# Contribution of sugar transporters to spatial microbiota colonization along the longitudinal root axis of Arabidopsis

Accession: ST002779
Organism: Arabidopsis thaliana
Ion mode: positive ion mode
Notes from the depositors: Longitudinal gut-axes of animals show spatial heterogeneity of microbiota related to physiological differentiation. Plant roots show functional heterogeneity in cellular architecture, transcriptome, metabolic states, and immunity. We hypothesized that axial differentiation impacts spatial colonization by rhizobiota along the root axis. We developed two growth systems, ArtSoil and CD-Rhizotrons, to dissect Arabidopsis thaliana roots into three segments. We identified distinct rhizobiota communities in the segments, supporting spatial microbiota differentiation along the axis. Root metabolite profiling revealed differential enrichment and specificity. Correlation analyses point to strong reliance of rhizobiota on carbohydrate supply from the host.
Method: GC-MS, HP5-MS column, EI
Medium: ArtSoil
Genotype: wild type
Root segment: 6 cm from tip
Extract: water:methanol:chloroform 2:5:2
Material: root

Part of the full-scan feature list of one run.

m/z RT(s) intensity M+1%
221.080 735 3.8e3 26
355.062 735 3.5e3 -
226.121 735 3.3e3 -
117.034 735 1.0e4 -
129.037 735 3.9e3 -
257.187 736 4.4e3 -
210.997 737 3.1e3 17
333.131 738 3.3e3 33
591.166 741 1.5e4 56
429.080 741 4.6e3 41
326.112 741 3.5e3 -
271.076 741 3.5e3 -
75.103 742 5.0e3 -
398.997 743 2.2e4 39
359.059 743 2.1e4 20
341.016 743 1.7e4 31
577.113 743 1.7e4 58
324.989 743 1.5e4 -
265.016 743 1.5e4 -
133.045 743 1.3e4 -
248.984 743 1.2e4 -
473.014 743 1.1e4 -
382.967 743 1.1e4 -
456.984 743 9.4e3 48
191.011 743 8.2e3 -
404.972 743 7.8e3 28
117.023 743 6.8e3 -
250.976 743 6.3e3 -
325.987 743 5.9e3 -
474.014 743 5.7e3 -
208.030 743 5.7e3 -
440.953 743 4.9e3 48
383.966 743 4.7e3 -
266.016 743 4.5e3 -
209.023 743 4.3e3 -
189.017 743 4.1e3 -
285.024 743 4.1e3 -
295.095 743 4.0e3 -
279.065 743 4.0e3 -
249.983 743 3.9e3 -
475.014 743 3.5e3 43
312.946 743 3.5e3 35
132.033 743 3.3e3 -
299.058 743 3.2e3 25
442.961 743 3.0e3 34
207.030 743 2.6e4 -
339.031 743 2.1e4 -
489.046 743 1.9e4 49
205.048 743 8.8e3 -
69.029 743 8.8e3 -
231.118 743 8.4e3 24
340.032 743 8.1e3 -
323.001 743 6.6e3 -
145.083 743 5.7e3 -
217.102 743 5.6e3 -
189.071 743 4.9e3 23
205.097 743 4.0e3 -
150.050 743 3.9e3 -
475.010 743 3.5e3 42
269.988 743 3.5e3 -
419.019 743 3.1e3 -
370.934 743 3.1e3 -
193.005 743 2.9e3 -
252.976 743 2.9e3 -
83.013 743 3.1e3 -
105.031 745 3.0e3 -
307.148 751 2.9e3 -
217.102 751 1.3e4 -
307.151 751 3.1e3 -
245.097 751 1.1e4 26
69.029 751 4.7e3 -
129.068 752 3.7e3 -
189.083 752 3.2e3 -
258.115 752 4.9e3 -
159.081 752 4.4e3 21
133.035 752 3.5e3 -
202.068 752 3.5e3 -
116.085 753 1.9e4 -
231.128 753 1.8e4 22
132.080 753 1.3e4 -
188.088 753 1.1e4 -
141.081 753 1.0e4 -
116.050 753 7.0e3 -
131.068 753 6.4e3 -
130.062 753 6.2e3 -
218.101 753 5.4e3 -
100.055 753 4.1e3 -
117.071 753 7.8e3 -
305.133 753 3.5e3 -
271.076 753 3.2e3 -
246.107 753 3.0e3 -
408.192 753 3.5e3 39
103.054 753 3.8e3 -
451.067 754 1.1e4 36
197.127 756 3.3e3 18
174.109 757 7.5e3 20
197.128 759 3.4e3 21
133.040 762 3.0e3 -
307.150 762 9.6e3 31
217.103 762 2.2e4 23
103.055 762 9.3e3 13
189.073 762 4.7e3 22
117.035 762 3.7e3 -
83.059 764 7.6e3 -
139.065 764 4.1e3 -
155.097 765 1.5e4 -
84.043 765 1.3e4 8
157.081 765 1.0e4 -
116.050 765 7.2e3 -
131.069 765 6.9e3 -
158.067 765 6.4e3 -
229.114 765 6.3e3 -
90.071 765 5.2e3 -
145.089 765 3.3e3 -
230.107 765 3.2e3 -
275.120 765 3.0e3 -
130.065 765 7.1e3 -
140.052 765 3.1e3 -
220.090 765 4.5e3 -
268.076 766 1.7e4 23
277.192 767 2.1e4 26
292.215 767 8.3e3 31
221.129 767 4.9e3 -
129.036 767 2.4e4 -
306.143 767 8.8e3 -
288.115 767 7.8e3 23
217.102 767 6.9e3 -
231.085 767 2.8e3 -
307.146 768 3.3e3 -
101.039 768 3.2e3 -
155.045 768 8.5e3 -
110.019 768 3.9e3 11
275.154 768 5.2e3 26
200.106 769 3.0e3 -
137.129 770 4.5e3 -
97.099 770 2.3e4 11
123.114 770 5.9e3 -
231.118 770 5.6e3 -
69.068 770 5.0e3 -
83.083 770 4.9e3 -
81.068 770 3.2e3 -
109.099 770 2.9e3 -
160.077 770 3.4e3 -
189.074 770 3.4e3 -
277.141 770 3.4e3 25
299.080 771 3.0e3 26
345.130 772 9.5e3 33
255.083 772 8.0e3 20
245.098 772 6.1e3 28
346.130 772 3.1e3 -
309.128 772 7.0e3 22
174.109 772 3.4e3 -
272.143 774 5.2e3 -
143.050 774 1.6e4 12
143.080 774 8.0e3 -
61.010 774 5.0e3 -
116.058 774 4.2e3 -
151.037 774 2.9e3 -
117.034 775 2.4e4 -
129.035 775 2.2e4 -
133.012 775 1.9e4 -
133.045 775 1.7e4 -
243.117 775 1.6e4 25
143.054 775 1.6e4 -
171.080 775 1.4e4 16
103.054 775 1.3e4 10
155.051 775 1.2e4 -
103.018 775 1.2e4 -
81.032 775 1.1e4 -
161.060 775 8.8e3 14
317.134 775 8.1e3 34
69.029 775 8.1e3 -
142.077 775 7.6e3 -
245.101 775 6.4e3 23
116.027 775 5.7e3 -
89.040 775 5.7e3 14
113.039 775 5.4e3 15
169.064 775 5.0e3 -
332.158 775 4.9e3 -
127.051 775 4.6e3 -
183.043 775 4.5e3 -
157.066 775 4.2e3 -
273.093 775 3.9e3 -
207.093 775 3.8e3 -
150.049 775 3.7e3 -
305.134 775 3.4e3 -
170.072 775 3.4e3 -
215.087 775 3.2e3 -
231.111 775 2.9e3 -
145.063 775 2.8e3 -
111.026 775 2.8e3 -
207.028 777 1.2e4 22
295.096 777 9.4e3 31
281.045 777 8.3e3 32
341.010 777 5.7e3 32
369.114 777 5.2e3 40
221.080 777 2.4e4 23
355.063 777 3.3e3 33
191.087 778 7.8e3 19
217.102 778 1.3e4 -
